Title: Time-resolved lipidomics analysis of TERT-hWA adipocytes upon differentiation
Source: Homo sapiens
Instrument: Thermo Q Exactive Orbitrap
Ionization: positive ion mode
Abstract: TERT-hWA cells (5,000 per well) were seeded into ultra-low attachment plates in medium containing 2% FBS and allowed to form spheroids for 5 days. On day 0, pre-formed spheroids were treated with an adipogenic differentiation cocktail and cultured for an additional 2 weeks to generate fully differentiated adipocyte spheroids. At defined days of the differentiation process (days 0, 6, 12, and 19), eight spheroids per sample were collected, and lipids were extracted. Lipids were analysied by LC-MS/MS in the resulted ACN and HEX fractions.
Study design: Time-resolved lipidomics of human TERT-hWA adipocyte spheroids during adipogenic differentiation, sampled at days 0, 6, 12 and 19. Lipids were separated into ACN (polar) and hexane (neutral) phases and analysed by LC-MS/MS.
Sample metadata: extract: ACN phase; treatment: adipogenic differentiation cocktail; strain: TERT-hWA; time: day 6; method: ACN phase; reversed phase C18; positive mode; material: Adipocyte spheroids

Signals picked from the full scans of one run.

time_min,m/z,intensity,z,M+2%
11.44,986.5295,4.2e4,-,-
11.44,283.1757,3.7e4,-,-
11.44,803.5448,3.5e4,-,-
11.49,824.5374,7.1e4,-,-
11.49,739.5482,6.2e4,-,-
11.49,283.1156,4.0e4,-,-
11.53,790.5329,1.1e5,-,-
11.53,692.5231,6.3e4,-,-
11.53,336.2382,3.9e4,-,-
11.53,352.2481,3.8e4,-,-
11.58,309.1313,4.2e4,-,-
11.58,546.3438,3.8e4,-,-
11.58,686.5573,3.3e4,-,-
11.62,738.6243,8.1e4,-,-
11.62,322.2955,3.7e4,-,-
11.67,643.4921,4.4e4,-,-
11.67,406.2445,3.6e4,-,-
11.71,311.1841,3.3e4,-,-
11.76,375.0667,4.2e4,-,-
11.76,328.2484,3.6e4,-,-
11.80,776.5603,8.0e4,-,-
11.80,726.5440,7.8e4,-,-
11.84,748.5859,1.2e5,1,-
11.84,838.6329,7.3e4,1,-
11.84,377.3268,4.5e4,-,-
11.84,253.2162,4.3e4,-,-
11.84,295.1156,3.7e4,-,-
11.89,537.5789,7.9e4,-,-
11.89,330.1702,4.6e4,-,-
11.89,329.2302,4.1e4,-,-
11.89,300.2537,3.5e4,-,-
11.89,292.8637,3.5e4,-,-
11.93,949.7945,8.6e4,1,-
11.93,596.6098,8.1e4,-,-
11.93,708.8204,4.9e4,-,-
11.93,276.1809,4.2e4,-,-
11.93,271.1897,4.0e4,-,-
11.93,326.2541,3.9e4,-,-
11.98,630.8055,5.2e4,-,-
12.02,800.6171,1.4e5,1,-
12.02,770.6062,7.0e4,-,-
12.02,532.5308,6.8e4,-,-
12.02,640.8345,6.4e4,-,-
12.02,406.2443,3.9e4,-,-
12.02,316.2485,3.6e4,-,-
12.02,627.2162,3.6e4,-,-
12.07,728.5598,1.0e5,1,-
12.07,766.5760,4.9e4,-,-
12.11,1147.3292,1.2e5,1,-
12.11,1146.3288,9.8e4,-,-
12.11,698.7924,5.0e4,-,-
12.11,360.3112,4.0e4,-,-
12.11,400.8281,3.9e4,-,-
12.15,474.4889,6.5e4,-,-
12.15,513.3717,4.6e4,-,-
12.20,774.5444,1.2e5,1,-
12.20,724.5265,6.8e4,-,-
12.20,796.5249,6.2e4,-,-
12.20,770.5688,5.2e4,-,-
12.20,253.2162,4.0e4,-,-
12.20,787.8415,3.7e4,-,-
12.24,778.5750,1.1e5,-,-
12.24,717.3880,7.2e4,-,-
12.24,462.1469,4.8e4,-,-
12.24,276.8788,3.8e4,-,-
12.24,450.3219,3.5e4,-,-
12.29,724.4898,1.0e5,-,-
12.29,328.3213,5.0e4,-,-
12.29,373.0697,4.1e4,-,-
12.29,346.0321,3.6e4,-,-
12.33,641.5127,1.0e5,-,-
12.33,636.5574,7.8e4,-,-
12.33,604.7910,3.8e4,-,-
12.33,538.8002,3.6e4,-,-
12.38,409.2341,3.5e4,-,-
12.42,406.3295,4.0e4,-,-
12.42,328.2484,3.6e4,-,-
12.42,390.2494,3.3e4,-,-
12.47,796.5851,5.6e4,-,-
12.47,316.1754,3.7e4,-,-
12.47,688.5223,3.2e4,-,-
12.51,384.3475,3.8e4,-,-
12.51,470.8125,3.5e4,-,-
12.51,330.2641,3.5e4,-,-
12.51,293.2105,3.3e4,-,-
12.56,271.0330,7.5e4,-,-
12.56,772.6220,5.6e4,-,-
12.56,310.2010,3.6e4,-,-
12.56,255.1211,3.6e4,-,-
12.60,770.5699,7.2e4,-,-
12.60,772.5849,5.5e4,-,-
12.60,359.2542,5.0e4,-,-
12.60,309.1313,4.3e4,-,-
12.65,796.6215,4.9e4,-,-
12.65,297.1687,4.0e4,-,-
12.65,343.1733,3.9e4,-,-
12.65,682.4881,3.6e4,-,-
12.69,546.5467,3.8e4,-,-
12.69,536.8035,3.7e4,-,-
12.69,536.8790,3.4e4,-,-
12.74,720.5906,1.4e5,1,-
12.74,812.6729,1.2e5,-,-
12.74,551.5520,5.1e4,-,-
12.74,389.3463,4.5e4,-,-
12.74,285.2427,4.0e4,-,-
12.74,468.8157,3.9e4,-,-
12.74,803.5445,3.7e4,-,-
12.74,293.1363,3.6e4,-,-
12.78,283.1156,4.3e4,-,-
12.78,404.2648,3.5e4,-,-
12.78,448.3510,3.4e4,-,-
12.82,610.5409,8.9e4,-,-
12.82,582.8635,3.6e4,-,-
12.87,754.5768,5.7e4,-,-
12.87,309.1677,4.6e4,-,-
12.87,286.2743,4.0e4,-,-
12.87,397.1840,3.2e4,-,-
12.92,768.5524,6.3e4,-,-
12.92,840.6484,4.6e4,-,-
12.92,381.1889,4.5e4,-,-
12.96,810.5996,1.3e5,1,-
13.05,488.5043,7.3e4,-,-
13.05,409.2722,5.0e4,-,-
13.05,284.9937,4.0e4,-,-
13.05,406.2443,3.8e4,-,-
13.05,319.2846,3.4e4,-,-
13.10,759.6383,6.6e4,-,-
13.10,787.8413,5.2e4,-,-
13.10,271.2270,4.4e4,-,-
13.10,309.2836,4.4e4,-,-
13.10,305.2526,4.2e4,-,-
13.10,300.2537,4.0e4,-,-
13.10,327.3818,4.0e4,-,-
13.10,765.5780,3.8e4,-,-
13.10,294.2643,3.7e4,-,-
13.14,419.3522,1.3e5,-,-
13.14,943.7369,1.0e5,1,-
13.14,590.5530,8.2e4,-,-
13.14,492.4417,4.9e4,-,-
13.14,342.3005,4.8e4,-,-
13.14,346.0321,3.7e4,-,-
13.19,785.6538,1.0e5,1,-
13.19,780.5906,6.4e4,-,-
13.19,332.0057,3.8e4,-,-
13.23,786.2541,1.0e5,1,-
13.23,276.8787,4.1e4,-,-
13.23,470.2466,3.9e4,-,-
13.23,479.3944,3.5e4,-,-
13.28,320.2435,3.9e4,-,-
13.32,297.1313,4.3e4,-,-
13.32,384.3475,4.2e4,-,-
13.32,265.1801,4.2e4,-,-
13.32,383.1688,3.4e4,-,-
13.37,359.2542,4.7e4,-,-
13.37,536.8036,3.7e4,-,-
13.41,366.2641,4.2e4,-,-
13.41,344.0349,3.9e4,-,-
13.45,799.6696,7.0e4,-,-
13.45,297.1685,4.4e4,-,-
13.45,278.1316,3.9e4,-,-
13.50,652.6725,1.2e5,1,-
13.50,453.3259,1.1e5,-,-
13.50,596.6096,1.1e5,-,-
13.50,624.6414,7.1e4,-,-
13.50,639.6599,5.5e4,-,-
13.50,377.3267,4.4e4,-,-
13.54,373.1395,4.6e4,-,-
13.59,468.8153,4.7e4,-,-
13.59,296.2434,4.1e4,-,-
13.63,612.5571,1.1e5,-,-
13.63,312.2527,4.1e4,-,-
13.63,429.3194,3.5e4,-,-
13.68,730.5749,1.3e5,1,-
13.68,698.7924,3.7e4,-,-
13.72,591.4965,9.7e4,-,-
13.72,415.1858,4.8e4,-,-
13.72,283.1904,4.3e4,-,-
13.72,381.3413,3.8e4,-,-
13.72,665.4609,3.5e4,-,-
13.77,336.2383,4.6e4,-,-
13.77,284.1861,4.5e4,-,-
13.77,830.8087,4.5e4,-,-
13.81,448.3505,3.8e4,-,-
13.85,562.8181,6.5e4,-,-
13.85,820.7785,4.5e4,-,-
13.85,390.2489,4.4e4,-,-
13.85,311.1843,3.9e4,-,-
13.85,536.8033,3.8e4,-,-
13.94,489.8766,4.1e4,-,-
13.94,293.1361,3.9e4,-,-
14.03,383.1689,4.4e4,-,-
14.03,271.2270,4.1e4,-,-
14.03,261.1311,3.8e4,-,-
14.03,432.9189,3.3e4,-,-
14.08,260.1940,4.2e4,-,-
14.08,538.8004,3.6e4,-,-
14.12,797.6273,1.0e5,1,-
14.12,792.6717,6.0e4,-,-
14.12,835.6672,5.1e4,-,-
14.12,346.0320,4.1e4,-,-
14.12,408.3111,3.6e4,-,-
14.12,344.2071,3.3e4,-,-
14.17,293.2098,4.6e4,-,-
14.21,582.8631,3.6e4,-,-
14.26,476.9054,4.4e4,-,-
14.26,309.2836,3.7e4,-,-
14.35,276.8786,4.5e4,-,-
14.35,373.1394,4.3e4,-,-
14.35,285.2426,4.2e4,-,-
14.35,344.0349,3.7e4,-,-
14.35,283.9732,3.5e4,-,-
14.39,765.5787,4.4e4,-,-
14.39,750.5588,4.1e4,-,-
14.39,536.8035,4.0e4,-,-
14.39,555.1771,3.9e4,-,-
14.39,351.1782,3.6e4,-,-
14.44,359.2542,4.4e4,-,-
14.44,1032.7732,4.3e4,-,-
14.44,295.9427,3.8e4,-,-
14.48,702.4134,4.7e4,-,-
14.52,431.2385,4.4e4,-,-
14.52,495.8343,4.0e4,-,-
14.57,320.2434,4.6e4,-,-
14.57,296.2435,4.2e4,-,-
14.61,283.1754,4.3e4,-,-
14.61,311.2206,3.4e4,-,-
14.66,350.2177,4.8e4,-,-
14.66,776.8063,3.9e4,-,-
14.66,316.1753,3.4e4,-,-
14.66,855.8290,3.4e4,-,-
14.75,421.8890,3.6e4,-,-
14.75,606.7874,3.4e4,-,-
14.79,360.3113,3.4e4,-,-
14.84,672.5267,3.9e4,-,-
14.84,513.3717,3.4e4,-,-
14.88,488.9561,4.3e4,-,-
14.88,351.1783,4.1e4,-,-
14.92,625.8502,4.2e4,-,-
14.92,279.1802,3.7e4,-,-
14.97,366.2641,4.5e4,-,-
14.97,328.2483,4.1e4,-,-
15.01,800.3058,9.6e4,-,-
15.01,801.3070,7.9e4,1,-
15.01,400.8279,4.4e4,-,-
15.01,1032.7739,3.9e4,-,-
15.01,470.8125,3.8e4,-,-
15.06,645.5434,8.8e4,-,-
15.06,694.7189,6.8e4,-,-
15.06,631.5548,5.8e4,-,-
15.06,640.5885,4.7e4,-,-
15.06,312.2528,4.6e4,-,-
15.06,341.1945,3.8e4,-,-
15.06,295.9428,3.7e4,-,-
15.06,283.9732,3.7e4,-,-
15.10,845.7998,4.8e4,-,-
15.10,538.1647,4.2e4,-,-
15.10,429.3193,3.9e4,-,-
15.10,693.8360,3.8e4,-,-
15.15,672.7779,4.3e4,-,-
15.19,619.5281,8.5e4,-,-
15.19,462.1471,5.7e4,-,-
15.19,286.1652,4.0e4,-,-
15.19,384.3475,3.8e4,-,-
15.19,415.1855,3.4e4,-,-
15.23,300.1137,3.9e4,-,-
15.28,293.1363,4.0e4,-,-
15.28,330.2640,4.0e4,-,-
15.32,539.5426,4.1e4,-,-
15.37,801.6856,6.7e4,-,-
15.37,505.3646,4.3e4,-,-
15.37,272.9416,4.0e4,-,-
15.37,954.7570,3.8e4,-,-
15.46,326.2542,4.7e4,-,-
15.46,279.1802,3.9e4,-,-
15.46,271.2271,3.9e4,-,-
15.46,327.3818,3.5e4,-,-
15.50,703.8678,3.6e4,-,-
15.54,330.1701,4.5e4,-,-
15.54,708.8188,4.0e4,-,-
15.54,305.2520,4.0e4,-,-
15.63,432.9189,3.8e4,-,-
15.72,289.1413,3.9e4,-,-
15.72,295.9427,3.6e4,-,-
15.72,855.8292,3.2e4,-,-
15.77,421.8889,3.9e4,-,-
15.77,601.4720,3.8e4,-,-
15.77,285.1692,3.2e4,-,-
15.81,562.8182,4.5e4,-,-
15.81,604.7907,3.9e4,-,-
15.85,400.8281,4.5e4,-,-
15.85,283.1755,3.9e4,-,-
15.90,300.1137,4.9e4,-,-
15.95,332.9158,5.4e4,-,-
15.95,341.1944,4.7e4,-,-
15.95,429.3193,4.3e4,-,-
15.95,330.2642,3.9e4,-,-
15.95,762.2190,3.8e4,-,-
15.99,470.2463,4.2e4,-,-
15.99,381.3412,4.2e4,-,-
15.99,536.8034,4.1e4,-,-
15.99,342.3006,3.9e4,-,-
16.03,336.2384,3.6e4,-,-
16.08,400.9033,5.1e4,-,-
16.08,538.8004,3.8e4,-,-
16.13,476.9052,4.9e4,-,-
16.13,470.8126,4.3e4,-,-
16.13,536.8786,4.1e4,-,-
16.17,351.1782,4.3e4,-,-
16.17,327.3818,4.3e4,-,-
16.21,300.2537,4.7e4,-,-
16.21,286.2744,4.0e4,-,-
16.21,320.2434,4.0e4,-,-
16.21,322.2956,3.6e4,-,-
16.21,252.1809,3.4e4,-,-
16.26,344.0350,4.2e4,-,-
16.26,378.3582,4.0e4,-,-
16.30,326.2542,4.2e4,-,-
16.35,448.3508,3.9e4,-,-
16.35,319.2845,3.8e4,-,-
16.44,357.2041,4.1e4,-,-
16.44,688.2002,4.0e4,-,-
16.48,336.2384,4.0e4,-,-
16.48,470.2465,4.0e4,-,-
16.52,289.1413,4.1e4,-,-
16.52,346.0321,3.9e4,-,-
16.52,672.5264,3.9e4,-,-
16.52,732.5526,3.8e4,-,-
16.57,311.2205,4.7e4,-,-
16.57,322.2954,4.1e4,-,-
16.57,265.1049,3.6e4,-,-
16.61,647.5592,7.2e4,-,-
16.61,285.2426,4.6e4,-,-
16.61,427.8471,4.5e4,-,-
16.61,421.8889,4.4e4,-,-
16.61,341.2668,4.2e4,-,-
16.66,268.1992,4.1e4,-,-
16.66,321.2052,3.7e4,-,-
16.70,494.8304,4.1e4,-,-
16.70,283.1755,3.8e4,-,-
16.75,375.2143,4.3e4,-,-
16.79,384.3474,4.0e4,-,-
16.83,544.8924,3.8e4,-,-
16.83,338.2320,3.5e4,-,-
16.88,285.1692,3.5e4,-,-
16.93,920.3128,1.1e5,1,79
16.93,536.8034,4.4e4,-,-
16.97,400.9032,5.4e4,-,-
16.97,298.2457,4.8e4,-,-
16.97,431.2381,4.5e4,-,-
16.97,563.8222,3.9e4,-,-
17.01,505.3643,3.8e4,-,-
17.01,289.1775,3.6e4,-,-
17.06,274.1885,4.1e4,-,-
17.06,954.7552,4.0e4,-,-
17.15,470.8125,4.4e4,-,-
17.15,582.8632,3.7e4,-,-
17.24,538.8005,4.2e4,-,-
17.28,322.2228,4.9e4,-,-
17.28,495.8344,4.3e4,-,-
17.33,613.1841,4.2e4,-,-
17.33,606.7875,3.7e4,-,-
17.33,348.2021,3.6e4,-,-
17.37,420.2600,4.8e4,-,-
17.37,538.1643,4.8e4,-,-
17.37,479.3940,4.3e4,-,-
17.37,536.8785,4.2e4,-,-
17.41,300.2537,4.9e4,-,-
17.41,431.2378,4.8e4,-,-
17.41,341.2668,4.1e4,-,-
17.46,328.2483,5.0e4,-,-
17.46,672.5261,3.9e4,-,-
17.50,555.1772,3.8e4,-,-
17.55,845.8004,4.6e4,-,-
17.55,322.2954,4.5e4,-,-
17.55,315.1497,4.2e4,-,-
17.55,855.8290,3.6e4,-,-
17.59,256.1546,3.7e4,-,-
17.64,328.3213,4.0e4,-,-
17.68,305.2519,4.7e4,-,-
17.68,253.1049,3.6e4,-,-
17.72,273.1389,4.9e4,-,-
17.72,441.2105,4.3e4,-,-
17.72,279.1802,4.3e4,-,-
17.72,364.3057,3.5e4,-,-
17.72,288.2253,3.3e4,-,-
17.77,274.1885,4.3e4,-,-
17.77,286.1651,3.7e4,-,-
17.81,625.8502,3.9e4,-,-
17.86,803.5440,5.6e4,-,-
17.86,462.1471,5.1e4,-,-
17.90,327.3819,4.3e4,-,-
17.90,479.3938,4.2e4,-,-
17.95,319.2845,4.6e4,-,-
17.95,378.3582,4.0e4,-,-
17.99,283.1754,4.8e4,-,-
17.99,385.2925,4.7e4,-,-
17.99,301.1631,4.0e4,-,-
17.99,318.1187,3.5e4,-,-
18.03,697.8500,3.6e4,-,-
18.08,1032.7738,5.9e4,-,-
